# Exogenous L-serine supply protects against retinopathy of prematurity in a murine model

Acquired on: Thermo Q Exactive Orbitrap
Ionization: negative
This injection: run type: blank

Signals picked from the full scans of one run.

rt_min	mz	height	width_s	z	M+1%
1.69	132.0302	1.6e4	27	-	-
1.69	353.9629	1.5e4	38	-	-
1.69	187.1072	1.3e4	12	-	-
1.69	574.9909	1.3e4	7	-	-
1.69	172.0864	1.2e4	39	-	-
1.69	227.0924	1.2e4	40	-	-
1.69	127.8958	1.1e4	37	-	-
1.69	109.0598	9.9e3	8	-	-
1.71	84.7224	2.2e4	52	-	-
1.71	85.0030	1.3e4	81	-	-
1.73	125.0535	1.3e4	37	-	-
1.73	204.0513	1.1e4	11	-	-
1.73	203.8329	1.0e4	11	-	-
1.75	235.9737	1.1e4	17	-	-
1.75	195.9043	1.0e4	15	-	-
1.75	130.0270	9.6e3	13	-	-
1.77	217.8344	1.1e4	7	-	-
1.80	280.0939	1.6e4	58	-	-
1.80	217.0910	1.5e4	57	-	-
1.80	271.0936	1.4e4	36	-	-
1.80	91.0127	1.1e4	30	-	-
1.82	97.0031	1.8e4	36	-	-
1.82	265.1194	1.2e4	20	-	-
1.82	150.0486	1.2e4	11	-	-
1.82	245.0779	1.2e4	17	-	-
1.82	211.0803	1.2e4	14	-	-
1.82	134.9715	1.2e4	34	-	-
1.82	103.0387	1.2e4	17	-	-
1.82	271.1299	1.1e4	13	-	-
1.84	256.1191	1.3e4	44	-	-
1.84	273.1093	1.2e4	13	-	-
1.84	69.9198	9.0e3	7	-	-
1.86	247.0935	1.3e4	35	-	-
1.86	145.0388	1.3e4	13	-	-
1.88	83.0431	1.4e4	43	-	-
1.88	132.9279	9.8e3	9	-	-
1.91	139.0691	1.3e4	10	-	-
1.91	204.9333	1.0e4	14	-	-
1.93	282.1096	2.6e4	163	-	-
1.93	120.0314	1.4e4	34	-	-
1.93	158.0582	1.2e4	18	-	-
1.93	157.0585	1.1e4	18	-	-
1.93	162.0486	8.7e3	12	-	-
1.95	233.9833	1.6e4	109	-	-
1.95	88.4919	1.1e4	45	-	-
1.95	260.1138	9.2e3	10	-	-
1.97	107.0601	1.5e4	31	-	-
1.97	221.0294	1.1e4	18	-	-
1.97	112.9841	1.0e4	13	-	-
1.99	226.0914	1.6e4	46	-	-
1.99	139.0055	1.6e4	70	-	-
1.99	100.6836	1.0e4	9	-	-
2.01	184.0694	1.3e4	18	-	-
2.01	209.0818	1.2e4	9	-	-
2.01	205.8309	1.0e4	14	-	-
2.01	219.0985	9.4e3	12	-	-
2.04	94.9628	2.2e4	24	-	-
2.04	183.0101	1.8e4	34	-	-
2.04	217.8344	1.4e4	12	-	-
2.04	575.0010	1.1e4	8	-	-
2.04	235.9523	1.1e4	25	-	-
2.06	134.0465	3.5e4	11	-	-
2.06	239.0673	1.8e4	48	-	-
2.06	108.0462	1.4e4	33	-	-
2.06	162.0406	1.4e4	70	-	-
2.06	265.1194	1.4e4	9	-	-
2.06	109.0599	1.4e4	98	-	-
2.06	183.0297	1.3e4	59	-	-
2.06	238.0721	1.2e4	17	-	-
2.06	238.1084	1.1e4	8	-	-
2.06	115.0386	1.1e4	13	-	-
2.06	248.1140	1.0e4	7	-	-
2.06	132.0829	9.3e3	11	-	-
2.08	126.0658	1.6e4	113	-	-
2.08	273.1091	1.2e4	11	-	-
2.08	337.1831	9.7e3	11	-	-
2.12	128.0337	1.2e4	13	-	-
2.12	256.9598	1.0e4	12	-	-
2.15	82.9528	1.7e4	43	-	-
2.15	575.0115	9.0e3	9	-	-
2.17	84.7230	1.9e4	9	-	-
2.17	271.1301	1.0e4	16	-	-
2.19	828.0185	9.3e3	8	-	-
2.23	241.1193	2.0e4	156	-	-
2.23	202.1083	1.8e4	32	-	-
2.23	69.9186	1.6e4	35	-	-
2.23	201.0960	1.4e4	62	-	-
2.23	153.0766	1.4e4	26	-	-
2.23	143.0810	1.3e4	80	-	-
2.23	161.0534	1.3e4	14	-	-
2.23	213.0960	1.2e4	9	-	-
2.23	261.1090	1.1e4	9	-	-
2.23	206.1032	8.8e3	12	-	-
2.26	162.0531	1.2e4	12	-	-
2.26	251.9938	9.8e3	20	-	-
2.26	122.0474	9.6e3	8	-	-
2.26	106.0990	9.4e3	16	-	-
2.28	107.0544	3.1e4	18	-	-
2.28	238.0720	1.2e4	18	-	-
2.28	195.9044	1.0e4	14	-	-
2.30	309.1517	1.4e4	9	-	-
2.30	341.2049	1.2e4	12	-	-
2.30	254.2194	1.1e4	17	-	-
2.30	151.0244	1.1e4	9	-	-
2.30	263.1038	1.1e4	26	-	-
2.30	279.0988	1.1e4	12	-	-
2.30	229.0910	1.0e4	22	-	-
2.30	134.8637	8.9e3	13	-	-
2.32	122.0538	3.1e4	172	-	-
2.32	128.9660	2.9e4	306	-	-
2.32	276.0990	1.3e4	32	-	-
2.32	211.0803	1.1e4	38	-	-
2.32	219.0986	9.5e3	34	-	-
2.34	313.1743	1.9e4	16	-	-
2.34	121.0029	1.5e4	25	-	-
2.34	137.0260	1.4e4	49	-	-
2.34	353.9648	1.4e4	42	-	-
2.34	93.0194	1.4e4	28	-	-
2.34	150.0487	1.4e4	50	-	-
2.34	235.0724	1.3e4	32	-	-
2.34	827.9889	1.1e4	7	-	-
2.34	148.0864	1.1e4	13	-	-
2.34	197.9923	1.1e4	7	-	-
2.34	187.2211	1.1e4	55	-	-
2.36	231.0986	3.2e4	51	-	-
2.36	137.0705	3.0e4	119	-	-
2.36	84.7234	2.8e4	22	-	-
2.36	214.0914	2.6e4	14	-	-
2.36	108.0440	2.4e4	37	-	-
2.36	281.1143	2.2e4	32	-	-
2.36	78.3866	2.2e4	21	-	-
2.36	499.1480	2.1e4	49	-	-
2.36	88.4908	2.1e4	43	-	-
2.36	147.0741	2.0e4	152	-	-
2.36	574.9879	2.0e4	8	-	-
2.36	100.6831	1.9e4	20	-	-
2.36	203.8330	1.6e4	10	-	-
2.36	233.9229	1.6e4	34	-	-
2.36	132.0291	1.5e4	45	-	-
2.36	217.8345	1.5e4	37	-	-
2.36	115.5800	1.4e4	54	-	-
2.36	122.0426	1.3e4	24	-	-
2.36	273.1094	1.3e4	20	-	-
2.36	143.0473	1.3e4	21	-	-
2.36	337.1832	1.1e4	7	-	-
2.36	69.8928	1.1e4	33	-	-
2.36	305.1254	1.1e4	8	-	-
2.39	84.7229	1.8e4	71	-	-
2.39	221.9425	1.8e4	73	-	-
2.39	83.0373	1.6e4	49	-	-
2.39	157.3173	1.4e4	71	-	-
2.39	294.1096	1.4e4	57	-	-
2.39	158.0582	1.4e4	30	-	-
2.39	280.0939	1.4e4	22	-	-
2.39	235.9738	1.1e4	14	-	-
2.39	132.0826	1.0e4	20	-	-
2.41	183.0101	1.3e4	25	-	-
2.41	134.9716	1.3e4	9	-	-
2.41	87.2974	9.4e3	18	-	-
2.41	102.0084	9.2e3	9	-	-
2.43	139.0055	1.5e4	21	-	-
2.43	166.0970	1.3e4	16	-	-
2.47	217.0909	1.3e4	31	-	-
2.47	108.0463	1.3e4	16	-	-
2.47	135.9436	1.3e4	20	-	-
2.47	211.0974	1.0e4	10	-	-
2.50	109.0504	2.1e4	54	-	-
2.50	192.0763	1.9e4	41	-	-
2.50	103.0289	1.6e4	33	-	-
2.50	192.0511	1.4e4	24	-	-
2.50	194.0920	1.2e4	20	-	-
2.50	172.0865	9.1e3	10	-	-
2.52	107.0554	3.6e4	24	-	-
2.52	186.0657	2.5e4	11	-	-
2.52	244.0827	2.3e4	46	-	-
2.52	153.0654	2.0e4	66	-	-
2.52	93.0193	2.0e4	26	-	-
2.52	96.0190	2.0e4	31	-	-
2.52	227.0925	1.8e4	24	-	-
2.52	203.0672	1.8e4	60	-	-
2.52	107.0600	1.7e4	56	-	-
2.52	206.1033	1.6e4	20	-	-
2.52	231.0874	1.5e4	18	-	-
2.52	154.0395	1.5e4	9	-	-
2.52	254.0782	1.5e4	23	-	-
2.52	195.0873	1.4e4	38	-	-
2.52	145.0389	1.4e4	21	-	-
2.52	125.0535	1.4e4	60	-	-
2.52	232.1190	1.4e4	36	-	-
2.52	97.0030	1.4e4	28	-	-
2.52	209.0567	1.4e4	21	-	-
2.52	204.0512	1.3e4	13	-	-
2.52	92.0128	1.3e4	12	-	-
2.52	144.0188	1.3e4	38	-	-
2.52	684.3144	1.3e4	8	-	-
2.52	197.0646	1.2e4	10	-	-
2.52	906.1404	1.2e4	40	-	-
2.52	198.0407	1.2e4	12	-	-
2.52	153.0766	1.0e4	17	-	-
2.52	91.0125	1.0e4	32	-	-
2.52	197.0454	1.0e4	11	-	-
2.56	199.0803	2.4e4	135	-	-
2.56	178.0971	1.6e4	29	-	-
2.56	88.4916	1.5e4	32	-	-
2.56	106.0792	9.2e3	13	-	-
2.56	146.0474	8.9e3	17	-	-
2.58	153.0290	1.2e4	28	-	-
2.58	184.0694	1.1e4	14	-	-
2.58	201.0960	1.1e4	18	-	-
2.58	91.0131	9.4e3	16	-	-
2.60	85.0394	1.7e4	44	-	-
2.60	244.1190	1.5e4	25	-	-
2.60	213.0959	1.1e4	27	-	-
2.60	205.8309	8.7e3	8	-	-
2.60	145.0140	8.4e3	12	-	-
2.60	127.8958	8.4e3	12	-	-
2.63	323.1674	1.4e4	19	-	-
2.65	78.3874	1.7e4	20	-	-
2.65	178.9822	1.4e4	38	-	-
2.65	235.9523	1.0e4	17	-	-
2.67	176.9277	9.8e3	15	-	-
2.67	827.9748	8.5e3	7	-	-
2.72	73.0282	2.0e4	14	-	-
2.72	182.0919	1.1e4	12	-	-
2.72	106.0033	9.5e3	11	-	-
2.72	341.2050	9.4e3	14	-	-
2.72	72.0078	8.3e3	8	-	-
2.74	139.0055	1.4e4	24	-	-
2.74	216.0512	9.4e3	7	-	-
2.74	283.1768	8.2e3	19	-	-
2.79	221.0294	9.4e3	15	-	-
2.79	166.0970	9.4e3	12	-	-
2.79	91.0446	7.1e3	15	-	-
2.81	316.0241	3.7e4	8	-	-
2.83	85.9983	3.0e4	63	-	-
2.85	327.1895	1.4e4	20	-	-
2.85	280.0939	9.3e3	12	-	-
2.87	278.1783	2.9e4	8	-	-
2.87	297.2420	2.9e4	11	-	-
2.87	130.9297	2.6e4	49	-	-
2.87	447.1329	2.4e4	11	-	-
2.87	313.0772	2.2e4	9	-	-
2.87	225.1847	1.8e4	10	-	-
2.89	277.1433	3.6e4	13	-	-
2.89	252.0720	3.4e4	12	-	-
2.89	301.2159	2.9e4	9	-	-
2.89	299.2002	2.8e4	9	-	-
2.89	437.2391	2.4e4	7	-	-
2.89	108.0463	1.4e4	17	-	-
2.89	144.0473	1.3e4	9	-	-
2.89	256.0940	1.3e4	7	-	-
2.89	148.0865	1.3e4	16	-	-
2.89	103.0387	1.2e4	62	-	-
2.89	132.9279	1.2e4	17	-	-
2.89	329.0456	1.1e4	7	-	-
2.89	255.3058	9.3e3	14	-	-
2.89	106.0989	9.2e3	8	-	-
2.89	162.0487	7.8e3	8	-	-
2.95	163.1113	3.3e4	11	-	-
2.95	355.1667	3.3e4	9	-	-
2.95	277.0005	2.8e4	29	-	-
2.95	176.0194	2.6e4	15	-	-
2.95	208.9260	2.5e4	12	-	-
2.95	224.0266	2.5e4	7	-	-
2.95	313.1798	2.1e4	9	-	-
2.95	248.9573	1.9e4	12	-	-
2.95	134.8633	1.8e4	24	-	-
2.95	83.0375	1.7e4	50	-	-
2.95	96.9343	1.6e4	15	-	-
2.95	223.7968	1.6e4	12	-	-
2.95	99.0009	1.5e4	9	-	-
2.95	136.8617	1.4e4	15	-	-
2.95	173.0565	1.4e4	56	-	-
2.95	210.9242	1.1e4	8	-	-
2.95	132.0827	9.3e3	10	-	-
2.98	467.1394	3.6e4	7	-	-
2.98	271.2267	3.3e4	8	-	-
2.98	240.0579	3.0e4	7	-	-
2.98	295.1539	2.9e4	9	-	-
2.98	248.0788	2.6e4	13	-	-
2.98	297.0457	2.0e4	9	-	-
2.98	221.7991	1.4e4	19	-	-
2.98	293.0836	1.4e4	6	-	-
2.98	243.1953	1.2e4	17	-	-
2.98	78.3555	1.2e4	98	-	-
2.98	191.1063	1.2e4	69	-	-
3.01	135.9882	2.7e4	11	-	-
3.01	207.1375	2.6e4	7	-	-
3.01	138.0182	2.3e4	11	-	-
3.01	249.1483	2.1e4	9	-	-
3.01	106.0474	2.1e4	9	-	-
3.01	166.9771	1.8e4	7	-	-
3.01	209.1532	1.5e4	8	-	-
3.01	150.9963	1.5e4	235	-	-
3.01	244.0827	1.5e4	11	-	-
3.01	251.9939	1.3e4	26	-	-
3.01	158.0582	1.2e4	24	-	-
3.03	220.0825	3.3e4	26	-	-
3.03	246.9340	2.9e4	7	-	-
3.03	233.9833	1.6e4	59	-	-
3.03	353.9601	1.4e4	40	-	-
3.03	225.7944	1.2e4	6	-	-
3.05	134.0055	3.6e4	7	-	-
3.05	271.9538	3.2e4	10	-	-
3.05	358.8988	2.4e4	9	-	-
3.05	241.0711	1.7e4	7	-	-
3.05	299.0252	1.6e4	11	-	-
3.05	103.0289	1.5e4	39	-	-
3.05	115.5798	1.4e4	90	-	-
3.05	132.0302	1.3e4	66	-	-
3.05	629.2640	1.3e4	74	-	-
3.05	187.2201	9.5e3	19	-	-
3.07	84.7243	1.8e4	15	-	-
3.09	107.0553	3.2e4	13	-	-
3.09	349.9808	2.6e4	7	-	-
3.09	78.3864	1.9e4	36	-	-
3.09	96.0190	1.4e4	19	-	-
3.09	156.0301	1.0e4	12	-	-
3.12	261.0480	2.6e4	7	-	-
3.12	351.9791	2.3e4	8	-	-
3.12	85.0394	1.7e4	16	-	-
3.12	196.9706	1.3e4	25	-	-
3.12	91.0447	9.0e3	17	-	-
3.12	122.0426	7.9e3	10	-	-
3.14	94.9958	3.7e4	37	-	-
3.14	173.0236	2.4e4	5	-	-
3.14	150.0077	2.3e4	7	-	-
3.14	169.1218	1.1e4	7	-	-
3.16	109.9406	2.7e4	12	-	-
3.16	315.1952	2.4e4	11	-	-
3.16	94.9626	2.3e4	58	-	-
3.16	115.9382	1.4e4	42	-	-
3.16	174.0851	1.3e4	12	-	-
3.16	83.0431	1.2e4	12	-	-
3.16	91.0129	8.8e3	5	-	-
3.18	83.0101	1.5e4	32	-	-
3.18	320.8636	1.5e4	9	-	-
3.20	220.1000	1.6e4	5	-	-
3.20	178.0971	1.5e4	17	-	-
3.20	136.0138	1.5e4	42	-	-
3.20	120.0315	1.5e4	12	-	-
3.20	111.9361	1.4e4	7	-	-
3.20	144.0188	1.2e4	13	-	-
3.20	153.0289	1.1e4	10	-	-
3.20	255.1584	9.4e3	14	-	-
3.23	155.1062	2.5e4	10	-	-
3.23	241.9772	2.4e4	9	-	-
3.23	78.3861	2.1e4	21	-	-
3.23	121.0280	1.9e4	131	-	-
3.23	221.9447	1.7e4	22	-	-
3.23	165.0178	1.5e4	22	-	-
3.23	353.9644	1.5e4	13	-	-
3.23	322.8611	1.3e4	7	-	-
3.23	226.5358	1.1e4	41	-	-
3.23	906.1308	1.1e4	43	-	-
3.23	146.0475	8.3e3	9	-	-
3.25	69.9186	1.4e4	85	-	-
3.25	281.1145	1.3e4	30	-	-
3.25	296.1253	1.3e4	20	-	-
3.25	311.2943	1.2e4	35	-	-
3.25	97.0031	1.2e4	16	-	-
3.25	247.0935	1.2e4	13	-	-
3.25	279.6737	1.1e4	70	-	-
3.25	183.0298	1.1e4	16	-	-
3.25	111.0379	1.1e4	34	-	-
3.27	197.9657	3.2e4	44	-	-
3.27	160.0865	1.5e4	17	-	-
3.27	84.7227	1.5e4	9	-	-
3.27	143.0811	1.3e4	9	-	-
3.27	203.0753	1.3e4	13	-	-
3.27	191.1063	1.2e4	21	-	-
3.27	195.9044	1.1e4	22	-	-
3.29	233.9180	1.7e4	9	-	-
3.29	309.1518	9.5e3	20	-	-
3.31	173.1167	1.7e4	13	-	-
3.33	199.1325	1.6e4	14	-	-
3.33	121.0029	1.3e4	27	-	-
3.33	293.1255	9.0e3	18	-	-
3.36	107.0153	2.1e4	12	-	-
3.36	327.1896	1.0e4	16	-	-
3.38	185.1168	2.8e4	9	-	-
3.38	185.0264	1.7e4	12	-	-
3.38	183.1011	1.5e4	5	-	-
3.38	135.9437	1.3e4	13	-	-
3.38	109.0029	9.2e3	9	-	-
3.40	167.0186	1.8e4	14	-	-
3.40	221.0293	1.8e4	41	-	-
3.40	199.0056	1.5e4	8	-	-
3.42	198.8635	1.8e4	9	-	-
3.42	136.8617	9.3e3	9	-	-
3.44	212.8334	3.2e4	20	-	-
3.44	125.8975	2.7e4	22	-	-
3.44	217.8345	1.8e4	90	-	-
3.44	127.8958	1.6e4	39	-	-
3.44	234.9311	9.9e3	12	-	-
3.44	321.1000	7.6e3	10	-	-
3.47	155.9454	3.6e4	49	-	-
3.47	203.8330	3.0e4	13	-	-
3.47	310.9008	3.0e4	29	-	-
3.47	156.9426	2.9e4	21	-	-
